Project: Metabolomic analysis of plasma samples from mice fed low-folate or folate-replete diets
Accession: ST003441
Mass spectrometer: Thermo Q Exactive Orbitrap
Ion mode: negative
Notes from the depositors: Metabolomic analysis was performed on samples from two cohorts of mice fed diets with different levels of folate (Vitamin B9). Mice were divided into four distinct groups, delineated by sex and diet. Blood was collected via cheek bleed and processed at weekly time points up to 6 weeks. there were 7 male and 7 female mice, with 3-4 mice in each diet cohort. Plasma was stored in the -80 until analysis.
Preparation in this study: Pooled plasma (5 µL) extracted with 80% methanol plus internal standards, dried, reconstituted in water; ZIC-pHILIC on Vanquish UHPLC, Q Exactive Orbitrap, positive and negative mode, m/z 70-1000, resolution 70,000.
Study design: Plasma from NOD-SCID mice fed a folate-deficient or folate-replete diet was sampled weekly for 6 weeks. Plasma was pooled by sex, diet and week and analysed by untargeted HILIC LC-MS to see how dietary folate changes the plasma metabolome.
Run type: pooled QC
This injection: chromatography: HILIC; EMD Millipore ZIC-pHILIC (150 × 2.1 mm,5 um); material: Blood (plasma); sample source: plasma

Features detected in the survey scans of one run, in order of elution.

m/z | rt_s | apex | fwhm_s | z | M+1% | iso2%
172.986 | 150 | 1.3e5 | 10 | - | - | -
149.001 | 150 | 9.1e4 | 11 | 1 | 18 | -
224.023 | 150 | 2.7e4 | 26 | - | - | -
136.017 | 151 | 2.7e4 | 11 | - | - | -
205.109 | 151 | 2.3e4 | 30 | - | - | -
93.001 | 152 | 4.2e4 | 19 | - | - | -
171.013 | 154 | 2.5e5 | 12 | 1 | 9 | -
227.998 | 154 | 4.8e4 | 11 | - | - | -
92.022 | 155 | 6.5e4 | 22 | - | - | -
180.034 | 155 | 5.7e4 | 16 | - | - | -
74.025 | 155 | 4.1e4 | 32 | - | - | -
230.140 | 155 | 3.9e4 | 54 | - | - | -
74.991 | 156 | 1.3e5 | 22 | - | - | -
143.035 | 156 | 9.3e4 | 44 | - | - | -
93.019 | 156 | 4.4e4 | 14 | - | - | -
212.003 | 156 | 2.9e4 | 7 | - | - | -
230.997 | 157 | 7.5e4 | 11 | - | - | -
253.051 | 157 | 3.5e4 | 13 | - | - | -
166.062 | 157 | 2.6e4 | 41 | - | - | -
187.008 | 157 | 2.4e4 | 5 | - | - | -
242.177 | 158 | 1.3e5 | 11 | - | - | -
165.056 | 158 | 1.1e5 | 20 | - | - | -
514.285 | 158 | 7.9e4 | 8 | 1 | 33 | -
219.172 | 158 | 3.4e4 | 56 | - | - | -
131.072 | 160 | 2.1e5 | 24 | - | - | -
249.023 | 160 | 2.1e5 | 11 | 1 | 14 | -
202.018 | 160 | 8.3e4 | 10 | - | - | -
94.984 | 160 | 3.0e4 | 13 | - | - | -
158.083 | 162 | 1.9e5 | 31 | - | - | -
213.044 | 162 | 3.5e4 | 18 | - | - | -
366.033 | 163 | 1.3e5 | 24 | 1 | 19 | -
204.125 | 163 | 9.1e4 | 17 | - | - | -
181.992 | 163 | 4.3e4 | 11 | - | - | -
371.067 | 163 | 3.2e4 | 66 | - | - | -
248.006 | 164 | 4.3e4 | 11 | - | - | -
148.041 | 164 | 3.6e4 | 14 | - | - | -
227.129 | 164 | 2.4e4 | 53 | - | - | -
173.987 | 167 | 8.2e4 | 10 | - | - | -
376.038 | 167 | 6.2e4 | 29 | - | - | -
156.031 | 168 | 1.4e5 | 32 | - | - | -
112.041 | 169 | 5.7e4 | 44 | - | - | -
226.019 | 170 | 3.5e4 | 10 | - | - | -
183.078 | 170 | 2.6e4 | 6 | - | - | -
98.956 | 172 | 3.7e4 | 5 | - | - | -
109.030 | 173 | 5.7e4 | 10 | - | - | -
178.966 | 174 | 2.7e4 | 6 | - | - | -
246.992 | 177 | 2.5e5 | 11 | 1 | 11 | -
241.120 | 177 | 3.1e4 | 55 | - | - | -
167.036 | 177 | 2.4e4 | 11 | - | - | -
215.998 | 178 | 3.3e4 | 10 | - | - | -
191.058 | 178 | 2.4e4 | 24 | - | - | -
279.996 | 179 | 1.6e5 | 11 | - | - | -
98.949 | 179 | 6.0e4 | 8 | - | - | -
141.003 | 179 | 2.6e4 | 86 | - | - | -
100.946 | 179 | 2.6e4 | 5 | - | - | -
121.041 | 180 | 8.2e4 | 11 | - | - | -
398.102 | 180 | 7.4e4 | 35 | - | - | -
156.067 | 180 | 6.6e4 | 45 | - | - | -
249.089 | 180 | 4.5e4 | 27 | - | - | -
402.888 | 180 | 2.9e4 | 177 | - | - | -
183.034 | 180 | 2.3e4 | 13 | - | - | -
125.036 | 181 | 1.9e5 | 17 | - | - | -
216.125 | 181 | 1.3e5 | 33 | - | - | -
244.029 | 181 | 7.0e4 | 12 | - | - | -
188.093 | 181 | 4.9e4 | 27 | - | - | -
246.135 | 181 | 3.8e4 | 29 | - | - | -
134.061 | 181 | 3.3e4 | 18 | - | - | -
241.083 | 181 | 3.0e4 | 13 | - | - | -
341.125 | 181 | 2.8e4 | 22 | - | - | -
337.040 | 183 | 1.0e5 | 19 | - | - | -
238.970 | 183 | 5.8e4 | 10 | - | - | -
201.114 | 183 | 4.9e4 | 33 | - | - | -
352.017 | 183 | 3.9e4 | 14 | - | - | -
428.113 | 184 | 8.4e4 | 39 | 1 | 26 | 39
400.099 | 184 | 2.8e4 | 31 | - | - | -
249.008 | 184 | 2.4e4 | 7 | - | - | -
417.120 | 185 | 1.1e5 | 24 | 1 | 30 | -
188.036 | 185 | 1.0e5 | 16 | - | - | -
187.867 | 185 | 2.2e4 | 60 | - | - | -
144.046 | 186 | 8.7e4 | 20 | - | - | -
192.982 | 186 | 4.9e4 | 10 | - | - | -
285.800 | 187 | 2.4e4 | 93 | - | - | -
162.903 | 187 | 2.2e4 | 7 | - | - | -
245.094 | 189 | 2.5e5 | 18 | - | - | -
208.096 | 189 | 5.0e4 | 24 | - | - | -
214.109 | 189 | 4.2e4 | 33 | - | - | -
156.997 | 189 | 2.5e4 | 7 | - | - | -
301.112 | 189 | 2.4e4 | 43 | - | - | -
218.094 | 189 | 2.3e4 | 14 | - | - | -
247.138 | 189 | 2.2e4 | 90 | - | - | -
419.059 | 190 | 5.0e4 | 18 | - | - | -
263.060 | 191 | 5.4e4 | 17 | - | - | -
297.918 | 191 | 4.4e4 | 245 | - | - | -
360.080 | 193 | 8.2e4 | 27 | - | - | -
151.052 | 193 | 6.8e4 | 14 | - | - | -
218.046 | 193 | 6.7e4 | 14 | - | - | -
124.041 | 193 | 3.4e4 | 22 | - | - | -
146.061 | 193 | 2.7e4 | 12 | - | - | -
459.295 | 193 | 2.3e4 | 58 | - | - | -
278.929 | 193 | 2.2e4 | 30 | - | - | -
392.032 | 195 | 3.9e4 | 82 | - | - | -
246.097 | 195 | 3.3e4 | 19 | - | - | -
166.049 | 195 | 3.1e4 | 43 | - | - | -
259.046 | 196 | 3.2e4 | 13 | - | - | -
188.072 | 196 | 3.0e4 | 16 | - | - | -
467.142 | 197 | 3.7e4 | 87 | - | - | -
156.046 | 197 | 2.9e4 | 13 | - | - | -
99.009 | 198 | 5.6e4 | 21 | - | - | -
336.871 | 198 | 2.3e4 | 145 | - | - | -
125.097 | 199 | 3.9e4 | 33 | - | - | -
447.095 | 199 | 3.0e4 | 22 | - | - | -
126.056 | 199 | 2.7e4 | 200 | - | - | -
320.896 | 201 | 9.1e4 | 228 | - | - | -
229.039 | 201 | 4.2e4 | 12 | - | - | -
204.982 | 202 | 1.3e5 | 11 | - | - | -
327.073 | 202 | 5.2e4 | 25 | - | - | -
227.104 | 202 | 4.2e4 | 30 | - | - | -
152.987 | 202 | 3.3e4 | 10 | - | - | -
186.078 | 202 | 3.0e4 | 35 | - | - | -
279.164 | 202 | 2.4e4 | 93 | - | - | -
176.039 | 203 | 1.0e5 | 21 | - | - | -
260.151 | 203 | 3.7e4 | 34 | - | - | -
113.036 | 204 | 3.3e4 | 37 | - | - | -
144.067 | 207 | 1.2e5 | 23 | - | - | -
227.998 | 207 | 7.1e4 | 13 | - | - | -
401.158 | 207 | 4.4e4 | 40 | - | - | -
169.000 | 208 | 6.1e4 | 16 | - | - | -
453.994 | 208 | 5.3e4 | 12 | - | - | -
96.985 | 208 | 4.1e4 | 211 | - | - | -
413.140 | 208 | 3.8e4 | 11 | - | - | -
126.987 | 208 | 3.7e4 | 11 | - | - | -
224.033 | 208 | 3.6e4 | 13 | - | - | -
445.078 | 208 | 2.7e4 | 21 | - | - | -
96.960 | 208 | 2.6e4 | 13 | - | - | -
174.056 | 209 | 5.4e4 | 14 | - | - | -
376.935 | 209 | 4.0e4 | 8 | - | - | -
150.989 | 209 | 3.7e4 | 13 | - | - | -
261.088 | 209 | 3.7e4 | 23 | - | - | -
237.092 | 209 | 2.3e4 | 35 | - | - | -
104.072 | 210 | 5.1e4 | 14 | - | - | -
140.978 | 210 | 4.7e4 | 107 | - | - | -
231.078 | 212 | 5.7e4 | 22 | - | - | -
279.907 | 212 | 3.1e4 | 145 | - | - | -
462.855 | 212 | 2.4e4 | 139 | - | - | -
241.966 | 212 | 2.2e4 | 56 | - | - | -
284.089 | 213 | 3.3e4 | 16 | - | - | -
158.119 | 213 | 2.7e4 | 22 | - | - | -
360.889 | 213 | 2.4e4 | 137 | - | - | -
125.025 | 214 | 3.8e4 | 18 | - | - | -
139.077 | 215 | 2.3e5 | 13 | 1 | 9 | -
166.062 | 215 | 3.1e4 | 15 | - | - | -
343.163 | 216 | 2.4e4 | 37 | - | - | -
199.997 | 218 | 2.3e4 | 12 | - | - | -
111.020 | 219 | 1.4e5 | 17 | - | - | -
227.068 | 220 | 2.8e4 | 17 | - | - | -
202.109 | 221 | 1.1e5 | 27 | 1 | 16 | -
387.070 | 221 | 4.5e4 | 23 | - | - | -
167.054 | 221 | 2.9e4 | 24 | - | - | -
120.057 | 221 | 2.5e4 | 167 | - | - | -
157.915 | 221 | 2.5e4 | 15 | - | - | -
234.934 | 221 | 2.5e4 | 28 | - | - | -
194.119 | 221 | 2.4e4 | 108 | - | - | -
180.034 | 222 | 8.7e4 | 19 | - | - | -
411.091 | 222 | 6.1e4 | 84 | - | - | -
147.067 | 222 | 5.6e4 | 25 | - | - | -
357.885 | 222 | 3.9e4 | 58 | - | - | -
193.062 | 222 | 3.8e4 | 18 | - | - | -
93.046 | 222 | 3.6e4 | 16 | - | - | -
160.915 | 222 | 3.6e4 | 15 | - | - | -
233.013 | 222 | 3.1e4 | 19 | - | - | -
94.978 | 222 | 2.9e4 | 69 | - | - | -
475.843 | 222 | 2.5e4 | 19 | - | - | -
213.013 | 222 | 2.2e4 | 10 | - | - | -
169.018 | 224 | 1.1e5 | 16 | - | - | -
229.120 | 224 | 4.2e4 | 33 | - | - | -
255.089 | 224 | 2.8e4 | 27 | - | - | -
154.916 | 224 | 2.7e4 | 12 | - | - | -
158.914 | 224 | 2.6e4 | 16 | - | - | -
395.870 | 224 | 2.5e4 | 56 | - | - | -
203.998 | 225 | 6.7e4 | 12 | - | - | -
264.001 | 225 | 3.7e4 | 12 | - | - | -
335.136 | 226 | 3.8e4 | 24 | - | - | -
177.023 | 226 | 3.5e4 | 13 | - | - | -
166.062 | 226 | 3.2e4 | 19 | - | - | -
218.997 | 226 | 2.5e4 | 13 | - | - | -
458.841 | 226 | 2.5e4 | 74 | - | - | -
411.124 | 226 | 2.3e4 | 42 | - | - | -
227.998 | 227 | 1.7e5 | 13 | - | - | -
203.003 | 227 | 6.2e4 | 11 | - | - | -
191.083 | 228 | 4.0e4 | 16 | - | - | -
283.083 | 228 | 3.5e4 | 21 | - | - | -
133.992 | 228 | 3.0e4 | 11 | - | - | -
396.866 | 230 | 9.3e4 | 69 | - | - | -
370.870 | 230 | 2.4e4 | 31 | - | - | -
474.844 | 231 | 7.6e4 | 40 | - | - | -
292.892 | 231 | 7.5e4 | 64 | - | - | -
414.877 | 231 | 4.3e4 | 60 | - | - | -
302.929 | 232 | 4.3e4 | 159 | - | - | -
296.878 | 232 | 2.4e4 | 149 | - | - | -
397.866 | 233 | 2.9e4 | 82 | - | - | -
